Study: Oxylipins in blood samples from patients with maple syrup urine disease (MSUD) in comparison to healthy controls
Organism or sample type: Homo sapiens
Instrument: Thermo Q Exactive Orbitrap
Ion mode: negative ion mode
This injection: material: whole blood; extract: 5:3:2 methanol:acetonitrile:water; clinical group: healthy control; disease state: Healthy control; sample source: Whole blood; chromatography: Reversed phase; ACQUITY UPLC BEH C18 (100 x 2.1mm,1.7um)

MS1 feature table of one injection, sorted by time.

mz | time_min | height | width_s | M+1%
259.120 | 1.09 | 8.4e4 | 6 | -
103.013 | 1.09 | 7.3e4 | 3 | -
190.882 | 1.09 | 6.9e4 | 3 | -
345.109 | 1.09 | 9.2e4 | 3 | -
226.927 | 1.10 | 1.5e5 | 47 | -
384.251 | 1.10 | 1.4e5 | 5 | -
374.222 | 1.10 | 8.7e4 | 2 | -
411.982 | 1.11 | 4.7e5 | 41 | -
344.183 | 1.11 | 1.5e5 | 5 | -
344.012 | 1.11 | 1.2e5 | 5 | -
138.018 | 1.11 | 8.0e4 | 7 | -
168.066 | 1.11 | 7.1e4 | 2 | -
173.990 | 1.11 | 6.6e4 | 3 | -
203.001 | 1.11 | 2.2e5 | 6 | -
171.027 | 1.11 | 8.1e4 | 5 | -
319.994 | 1.12 | 1.6e5 | 30 | -
331.092 | 1.12 | 8.5e4 | 2 | -
181.072 | 1.12 | 8.4e4 | 3 | -
129.049 | 1.12 | 7.9e4 | 9 | -
359.990 | 1.12 | 7.5e4 | 3 | -
164.934 | 1.12 | 1.7e5 | 115 | -
364.877 | 1.12 | 1.2e5 | 21 | -
443.920 | 1.12 | 1.1e5 | 39 | -
277.156 | 1.12 | 1.1e5 | 8 | -
158.071 | 1.12 | 9.3e4 | 5 | -
445.006 | 1.12 | 9.1e4 | 4 | -
354.909 | 1.12 | 8.8e4 | 31 | -
135.019 | 1.12 | 8.6e4 | 6 | -
524.939 | 1.12 | 8.3e4 | 4 | -
559.903 | 1.12 | 7.9e4 | 26 | -
162.078 | 1.12 | 7.8e4 | 6 | -
150.055 | 1.12 | 7.2e4 | 4 | -
604.906 | 1.13 | 3.1e5 | 60 | -
353.995 | 1.13 | 2.7e5 | 82 | -
332.927 | 1.13 | 2.4e5 | 41 | -
197.042 | 1.13 | 2.4e5 | 11 | -
547.957 | 1.13 | 2.1e5 | 71 | -
463.943 | 1.13 | 1.6e5 | 29 | -
473.953 | 1.13 | 1.6e5 | 38 | -
187.013 | 1.13 | 1.3e5 | 10 | -
302.899 | 1.13 | 1.1e5 | 20 | -
156.056 | 1.13 | 9.7e4 | 5 | -
188.856 | 1.13 | 9.4e4 | 3 | -
156.998 | 1.13 | 9.4e4 | 20 | -
227.104 | 1.13 | 9.0e4 | 2 | -
443.010 | 1.13 | 8.7e4 | 3 | -
128.016 | 1.13 | 4.0e5 | 5 | -
259.014 | 1.13 | 1.6e5 | 12 | -
355.996 | 1.13 | 1.0e5 | 10 | -
132.044 | 1.13 | 7.9e4 | 6 | -
129.059 | 1.13 | 6.9e4 | 3 | -
264.933 | 1.14 | 1.0e5 | 4 | -
170.056 | 1.14 | 6.5e4 | 2 | -
244.120 | 1.15 | 1.0e5 | 18 | -
441.013 | 1.15 | 1.0e5 | 4 | -
167.056 | 1.16 | 7.9e4 | 7 | -
254.114 | 1.16 | 6.4e4 | 3 | -
180.921 | 1.16 | 6.6e4 | 4 | -
248.909 | 1.17 | 8.7e4 | 12 | -
211.001 | 1.17 | 7.6e4 | 12 | -
291.101 | 1.17 | 7.2e4 | 3 | -
187.097 | 1.17 | 8.6e4 | 34 | -
103.013 | 1.17 | 6.9e4 | 5 | -
224.056 | 1.18 | 4.8e5 | 6 | -
530.912 | 1.18 | 2.4e5 | 32 | -
149.054 | 1.18 | 7.3e4 | 4 | -
583.823 | 1.18 | 7.2e4 | 12 | -
153.018 | 1.18 | 8.5e4 | 4 | -
168.066 | 1.18 | 8.2e4 | 18 | -
165.085 | 1.18 | 8.1e4 | 3 | -
185.117 | 1.18 | 7.1e4 | 3 | -
134.060 | 1.19 | 2.8e5 | 9 | -
236.009 | 1.19 | 8.2e4 | 2 | -
139.039 | 1.19 | 7.3e4 | 7 | -
246.038 | 1.20 | 1.8e5 | 7 | -
479.970 | 1.20 | 7.1e4 | 9 | -
558.900 | 1.20 | 4.8e5 | 73 | -
407.896 | 1.20 | 8.4e4 | 7 | -
259.120 | 1.20 | 7.9e4 | 4 | -
247.093 | 1.20 | 7.7e4 | 4 | -
742.069 | 1.20 | 7.1e4 | 11 | -
402.995 | 1.20 | 7.0e4 | 10 | -
189.854 | 1.20 | 6.9e4 | 4 | -
159.938 | 1.20 | 6.4e4 | 5 | -
241.119 | 1.21 | 2.8e5 | 52 | -
252.135 | 1.21 | 7.0e4 | 2 | -
506.992 | 1.21 | 7.0e4 | 11 | -
250.120 | 1.22 | 7.6e4 | 6 | -
308.916 | 1.23 | 3.3e5 | 56 | -
385.851 | 1.23 | 1.5e5 | 50 | -
343.973 | 1.23 | 1.3e5 | 10 | -
406.882 | 1.23 | 1.0e5 | 29 | -
463.955 | 1.23 | 8.0e4 | 3 | -
301.949 | 1.23 | 3.4e5 | 74 | -
366.877 | 1.23 | 1.1e5 | 46 | -
400.877 | 1.23 | 7.2e4 | 7 | -
411.926 | 1.24 | 3.2e5 | 37 | -
287.938 | 1.24 | 1.7e5 | 42 | -
368.148 | 1.24 | 8.0e4 | 6 | -
207.113 | 1.24 | 7.7e4 | 4 | -
370.886 | 1.25 | 1.6e5 | 44 | -
186.113 | 1.25 | 1.5e5 | 11 | -
208.072 | 1.25 | 7.0e4 | 4 | -
210.077 | 1.25 | 6.6e4 | 5 | -
121.059 | 1.26 | 8.5e4 | 5 | -
190.073 | 1.26 | 7.9e4 | 1 | -
229.119 | 1.26 | 7.9e4 | 19 | -
170.056 | 1.26 | 7.5e4 | 3 | -
367.875 | 1.26 | 7.2e4 | 3 | -
184.108 | 1.26 | 6.7e4 | 7 | -
422.918 | 1.27 | 7.2e4 | 10 | -
155.070 | 1.27 | 7.0e4 | 4 | -
403.951 | 1.27 | 6.4e4 | 2 | -
209.045 | 1.27 | 9.4e4 | 3 | -
207.113 | 1.28 | 9.3e4 | 21 | -
171.113 | 1.28 | 7.0e4 | 13 | -
112.998 | 1.28 | 6.5e4 | 4 | -
264.136 | 1.28 | 6.3e4 | 1 | -
429.011 | 1.28 | 6.3e4 | 1 | -
373.979 | 1.28 | 5.6e4 | 2 | -
354.922 | 1.30 | 1.2e5 | 53 | -
377.921 | 1.31 | 1.2e5 | 20 | -
320.872 | 1.31 | 1.8e5 | 49 | -
252.135 | 1.31 | 9.7e4 | 37 | -
223.108 | 1.31 | 9.0e4 | 39 | -
154.897 | 1.31 | 8.1e4 | 13 | -
107.060 | 1.31 | 5.8e4 | 2 | -
154.086 | 1.32 | 2.0e5 | 43 | -
310.932 | 1.32 | 6.5e4 | 11 | -
126.066 | 1.32 | 6.3e4 | 3 | -
153.018 | 1.32 | 9.3e4 | 10 | -
497.335 | 1.32 | 6.4e4 | 4 | -
163.050 | 1.32 | 6.2e4 | 3 | -
205.098 | 1.32 | 5.3e4 | 2 | -
626.888 | 1.33 | 1.4e5 | 69 | -
189.007 | 1.33 | 8.4e4 | 14 | -
114.055 | 1.33 | 5.5e4 | 5 | -
168.978 | 1.34 | 5.8e4 | 2 | -
139.039 | 1.34 | 5.6e4 | 4 | -
322.887 | 1.34 | 5.7e4 | 6 | -
457.976 | 1.34 | 5.6e4 | 3 | -
248.900 | 1.35 | 1.2e5 | 150 | -
361.874 | 1.35 | 1.0e5 | 50 | -
311.141 | 1.35 | 8.1e4 | 8 | -
618.958 | 1.35 | 6.7e4 | 6 | -
388.860 | 1.35 | 5.2e4 | 1 | -
184.097 | 1.35 | 1.4e5 | 40 | -
195.113 | 1.36 | 1.0e5 | 42 | -
273.073 | 1.36 | 6.0e4 | 4 | -
211.108 | 1.36 | 1.1e5 | 42 | -
452.802 | 1.36 | 6.3e4 | 11 | -
229.012 | 1.36 | 5.7e4 | 3 | -
248.140 | 1.37 | 1.1e5 | 44 | -
209.129 | 1.37 | 1.1e5 | 28 | -
214.108 | 1.37 | 7.1e4 | 5 | -
282.146 | 1.37 | 7.0e4 | 8 | -
270.146 | 1.37 | 6.8e4 | 5 | -
191.946 | 1.37 | 5.3e4 | 3 | -
137.071 | 1.37 | 4.8e5 | 57 | -
139.086 | 1.37 | 1.3e5 | 52 | -
156.077 | 1.37 | 1.3e5 | 40 | -
118.050 | 1.37 | 8.5e4 | 31 | -
356.006 | 1.37 | 6.2e4 | 4 | -
344.892 | 1.37 | 6.1e4 | 7 | -
127.058 | 1.37 | 5.8e4 | 5 | -
141.066 | 1.38 | 4.9e5 | 61 | -
197.092 | 1.38 | 3.8e5 | 56 | -
108.044 | 1.38 | 3.5e5 | 54 | -
255.135 | 1.38 | 2.9e5 | 38 | -
157.097 | 1.38 | 2.6e5 | 22 | -
146.081 | 1.38 | 2.0e5 | 42 | -
144.065 | 1.38 | 1.9e5 | 57 | -
133.051 | 1.38 | 1.6e5 | 4 | -
213.124 | 1.38 | 1.3e5 | 22 | -
294.146 | 1.38 | 1.0e5 | 42 | -
169.086 | 1.38 | 8.2e4 | 26 | -
344.012 | 1.38 | 8.0e4 | 2 | -
198.113 | 1.38 | 7.8e4 | 9 | -
107.037 | 1.38 | 6.8e4 | 3 | -
186.113 | 1.38 | 6.5e4 | 2 | -
150.946 | 1.38 | 5.8e4 | 6 | -
170.056 | 1.38 | 5.6e4 | 2 | -
291.408 | 1.39 | 2.0e5 | 32 | -
216.124 | 1.39 | 1.1e5 | 22 | -
428.027 | 1.39 | 6.8e4 | 10 | -
168.102 | 1.39 | 6.5e4 | 2 | -
207.124 | 1.39 | 5.8e4 | 7 | -
132.065 | 1.39 | 1.4e5 | 43 | -
122.060 | 1.39 | 8.7e4 | 44 | -
183.897 | 1.39 | 7.0e4 | 7 | -
407.895 | 1.39 | 7.0e4 | 8 | -
202.083 | 1.39 | 6.8e4 | 6 | -
357.846 | 1.39 | 6.1e4 | 11 | -
321.870 | 1.40 | 2.5e5 | 51 | -
317.864 | 1.40 | 1.7e5 | 39 | -
128.070 | 1.40 | 1.2e5 | 55 | -
318.871 | 1.40 | 6.0e4 | 8 | -
256.130 | 1.40 | 2.2e5 | 38 | -
183.113 | 1.40 | 1.7e5 | 52 | -
202.108 | 1.40 | 1.6e5 | 36 | -
236.140 | 1.40 | 1.4e5 | 58 | -
166.086 | 1.40 | 9.5e4 | 25 | -
199.108 | 1.41 | 1.4e5 | 39 | -
200.093 | 1.41 | 6.0e4 | 3 | -
189.087 | 1.41 | 5.9e4 | 3 | -
188.856 | 1.41 | 7.1e4 | 14 | -
239.140 | 1.42 | 7.2e4 | 2 | -
197.129 | 1.42 | 7.0e4 | 12 | -
104.952 | 1.42 | 6.2e4 | 7 | -
389.857 | 1.42 | 6.6e4 | 7 | -
195.050 | 1.42 | 6.2e4 | 3 | -
303.003 | 1.44 | 7.6e4 | 4 | -
270.146 | 1.44 | 6.6e4 | 3 | -
104.024 | 1.44 | 6.4e4 | 2 | -
126.074 | 1.44 | 6.4e4 | 4 | -
264.136 | 1.44 | 6.2e4 | 5 | -
153.102 | 1.44 | 4.6e5 | 56 | -
169.097 | 1.44 | 3.1e5 | 56 | -
225.124 | 1.44 | 2.8e5 | 161 | -
203.001 | 1.44 | 2.5e5 | 15 | -
168.113 | 1.44 | 2.0e5 | 57 | -
222.124 | 1.44 | 1.5e5 | 53 | -
193.098 | 1.44 | 1.3e5 | 56 | -
193.109 | 1.44 | 1.2e5 | 59 | -
182.081 | 1.44 | 1.2e5 | 41 | -
122.071 | 1.44 | 1.1e5 | 48 | -
135.019 | 1.44 | 8.1e4 | 2 | -
184.108 | 1.44 | 7.6e4 | 17 | -
150.055 | 1.44 | 7.3e4 | 4 | -
266.151 | 1.44 | 7.2e4 | 2 | -
259.130 | 1.44 | 7.2e4 | 18 | -
181.097 | 1.45 | 3.0e5 | 56 | -
146.024 | 1.45 | 2.0e5 | 13 | -
234.125 | 1.45 | 1.2e5 | 51 | -
344.017 | 1.45 | 1.1e5 | 13 | -
191.082 | 1.45 | 9.9e4 | 45 | -
275.152 | 1.45 | 7.7e4 | 18 | -
140.034 | 1.45 | 7.1e4 | 4 | -
137.054 | 1.45 | 6.7e4 | 5 | -
139.907 | 1.45 | 6.1e4 | 12 | -
172.097 | 1.45 | 1.3e5 | 27 | -
159.077 | 1.45 | 8.8e4 | 34 | -
322.867 | 1.45 | 7.4e4 | 2 | -
479.970 | 1.45 | 6.4e4 | 6 | -
107.037 | 1.45 | 6.4e4 | 3 | -
287.951 | 1.45 | 6.2e4 | 3 | -
610.958 | 1.45 | 6.1e4 | 3 | -
429.011 | 1.45 | 5.4e4 | 4 | -
164.947 | 1.46 | 2.1e5 | 75 | -
226.918 | 1.46 | 1.5e5 | 70 | -
140.082 | 1.46 | 1.5e5 | 52 | -
243.135 | 1.46 | 1.1e5 | 20 | -
173.092 | 1.46 | 9.0e4 | 24 | -
156.998 | 1.46 | 6.5e4 | 2 | -
199.882 | 1.47 | 9.5e4 | 45 | -
577.914 | 1.48 | 7.3e4 | 18 | -
251.115 | 1.49 | 1.5e5 | 28 | -
168.066 | 1.49 | 8.7e4 | 24 | -
149.054 | 1.49 | 7.8e4 | 3 | -
214.083 | 1.49 | 7.4e4 | 12 | -
259.023 | 1.49 | 7.4e4 | 3 | -
133.059 | 1.49 | 6.8e4 | 3 | -
633.128 | 1.49 | 8.8e4 | 7 | -
180.113 | 1.49 | 8.2e4 | 32 | -
524.939 | 1.49 | 8.1e4 | 9 | -
239.140 | 1.49 | 7.3e4 | 3 | -
406.882 | 1.49 | 7.3e4 | 12 | -
180.912 | 1.50 | 3.0e5 | 153 | -
356.007 | 1.50 | 6.5e4 | 3 | -
177.102 | 1.50 | 6.3e4 | 3 | -
186.997 | 1.50 | 1.4e5 | 11 | -
183.897 | 1.50 | 6.2e4 | 3 | -
185.117 | 1.51 | 7.1e4 | 4 | -
112.998 | 1.51 | 8.4e4 | 47 | -
159.938 | 1.51 | 6.5e4 | 3 | -
190.006 | 1.52 | 1.2e5 | 14 | -
275.018 | 1.52 | 7.7e4 | 4 | -
204.966 | 1.52 | 7.6e4 | 29 | -
207.124 | 1.52 | 7.2e4 | 2 | -
344.012 | 1.52 | 7.1e4 | 3 | -
226.083 | 1.52 | 6.6e4 | 6 | -
163.087 | 1.53 | 2.5e5 | 57 | -
201.087 | 1.53 | 2.1e5 | 58 | -
204.114 | 1.53 | 1.7e5 | 59 | -
228.099 | 1.53 | 1.1e5 | 34 | -
606.188 | 1.53 | 9.6e4 | 7 | -
277.131 | 1.53 | 6.6e4 | 9 | -
173.081 | 1.53 | 2.7e5 | 18 | -
209.104 | 1.53 | 1.4e5 | 30 | -
140.058 | 1.53 | 8.5e4 | 46 | -
241.012 | 1.53 | 6.6e4 | 3 | -
140.034 | 1.53 | 6.4e4 | 2 | -
266.151 | 1.53 | 6.2e4 | 2 | -
150.055 | 1.53 | 6.0e4 | 3 | -
167.101 | 1.53 | 6.0e4 | 2 | -
232.998 | 1.54 | 8.6e4 | 49 | -
109.003 | 1.54 | 7.1e4 | 4 | -
153.030 | 1.54 | 7.0e4 | 4 | -
188.006 | 1.55 | 2.2e5 | 14 | -
462.192 | 1.55 | 9.4e4 | 8 | -
156.998 | 1.55 | 6.7e4 | 3 | -
282.146 | 1.55 | 6.3e4 | 6 | -
155.892 | 1.55 | 1.2e5 | 56 | -
254.995 | 1.55 | 1.2e5 | 15 | -
244.966 | 1.56 | 1.1e5 | 11 | -
306.957 | 1.56 | 1.0e5 | 10 | -
322.887 | 1.56 | 9.7e4 | 126 | -
246.887 | 1.56 | 6.4e4 | 6 | -
183.897 | 1.57 | 8.1e4 | 5 | -
115.014 | 1.57 | 6.0e4 | 3 | -
185.056 | 1.57 | 5.5e4 | 2 | -
176.082 | 1.58 | 4.1e5 | 62 | -
129.066 | 1.58 | 2.5e5 | 44 | -
154.050 | 1.58 | 1.3e5 | 55 | -
121.059 | 1.58 | 8.8e4 | 24 | -
115.029 | 1.58 | 7.6e4 | 7 | -
243.135 | 1.58 | 6.8e4 | 3 | -
187.015 | 1.59 | 2.4e5 | 13 | -
344.017 | 1.59 | 9.5e4 | 65 | -
452.802 | 1.59 | 8.5e4 | 18 | -
173.118 | 1.59 | 7.8e4 | 12 | -
147.920 | 1.59 | 1.9e5 | 102 | -
185.117 | 1.59 | 7.2e4 | 6 | -
195.066 | 1.59 | 6.5e4 | 2 | -
118.058 | 1.60 | 5.8e4 | 2 | -
188.884 | 1.60 | 8.0e4 | 6 | -
138.018 | 1.60 | 7.5e4 | 9 | -
186.998 | 1.61 | 1.6e5 | 6 | -
102.018 | 1.61 | 7.6e4 | 6 | -
126.066 | 1.61 | 7.0e4 | 8 | -
130.058 | 1.62 | 6.7e4 | 2 | -
277.131 | 1.63 | 8.6e4 | 8 | -
147.030 | 1.63 | 8.0e4 | 2 | -
169.086 | 1.63 | 7.7e4 | 11 | -
206.967 | 1.63 | 7.3e4 | 3 | -
264.933 | 1.63 | 6.0e4 | 2 | -
688.998 | 1.63 | 6.0e4 | 3 | -
154.894 | 1.64 | 1.1e5 | 64 | -
139.907 | 1.64 | 6.8e4 | 2 | -
189.854 | 1.64 | 9.5e4 | 38 | -
254.115 | 1.64 | 9.5e4 | 27 | -
151.087 | 1.65 | 2.6e5 | 56 | -
165.085 | 1.65 | 1.0e5 | 43 | -
274.131 | 1.65 | 9.0e4 | 27 | -
209.129 | 1.65 | 7.2e4 | 2 | -
259.130 | 1.65 | 7.1e4 | 11 | -
229.119 | 1.65 | 6.4e4 | 2 | -
258.136 | 1.65 | 6.2e4 | 3 | -
240.099 | 1.65 | 1.2e5 | 58 | -
217.073 | 1.65 | 6.6e4 | 3 | -
209.067 | 1.65 | 6.4e4 | 3 | -
103.013 | 1.66 | 8.1e4 | 34 | -
132.922 | 1.67 | 2.6e5 | 236 | -
173.118 | 1.67 | 6.7e4 | 2 | -
162.030 | 1.68 | 6.8e4 | 4 | -
246.100 | 1.68 | 8.0e4 | 17 | -
354.909 | 1.68 | 6.9e4 | 4 | -
265.131 | 1.69 | 8.0e4 | 10 | -
147.067 | 1.69 | 4.8e5 | 30 | -
168.077 | 1.69 | 4.0e5 | 61 | -
119.034 | 1.69 | 3.6e5 | 22 | -
111.055 | 1.69 | 3.2e5 | 59 | -
196.108 | 1.69 | 2.4e5 | 57 | -
247.120 | 1.69 | 2.1e5 | 27 | -
170.093 | 1.69 | 2.0e5 | 56 | -
147.055 | 1.69 | 2.0e5 | 61 | -
146.035 | 1.69 | 1.9e5 | 27 | -
212.104 | 1.69 | 1.8e5 | 28 | -
202.073 | 1.69 | 1.6e5 | 25 | -
154.097 | 1.69 | 1.6e5 | 57 | -
216.089 | 1.69 | 1.5e5 | 26 | -
119.060 | 1.69 | 1.3e5 | 38 | -
238.120 | 1.69 | 1.3e5 | 27 | -
210.124 | 1.69 | 1.2e5 | 51 | -
204.077 | 1.69 | 1.2e5 | 31 | -
232.120 | 1.69 | 1.2e5 | 30 | -
177.066 | 1.69 | 1.2e5 | 62 | -
170.081 | 1.69 | 1.1e5 | 41 | -
244.120 | 1.69 | 1.0e5 | 39 | -
261.136 | 1.69 | 9.8e4 | 49 | -
137.054 | 1.69 | 9.5e4 | 20 | -
104.024 | 1.69 | 9.5e4 | 11 | -
135.019 | 1.69 | 8.8e4 | 24 | -
158.035 | 1.69 | 8.5e4 | 10 | -
184.108 | 1.69 | 8.4e4 | 4 | -
232.084 | 1.69 | 7.9e4 | 5 | -
262.131 | 1.69 | 7.5e4 | 6 | -
126.066 | 1.69 | 7.0e4 | 7 | -
188.856 | 1.69 | 6.9e4 | 29 | -
184.062 | 1.69 | 6.4e4 | 4 | -
217.109 | 1.70 | 4.1e5 | 35 | -
208.109 | 1.70 | 3.2e5 | 56 | -
220.109 | 1.70 | 2.5e5 | 32 | -
233.104 | 1.70 | 2.1e5 | 27 | -
185.092 | 1.70 | 1.5e5 | 61 | -
190.073 | 1.70 | 1.3e5 | 26 | -
195.088 | 1.70 | 1.3e5 | 34 | -
218.093 | 1.70 | 1.2e5 | 27 | -
167.056 | 1.70 | 1.1e5 | 26 | -
142.040 | 1.70 | 1.0e5 | 30 | -
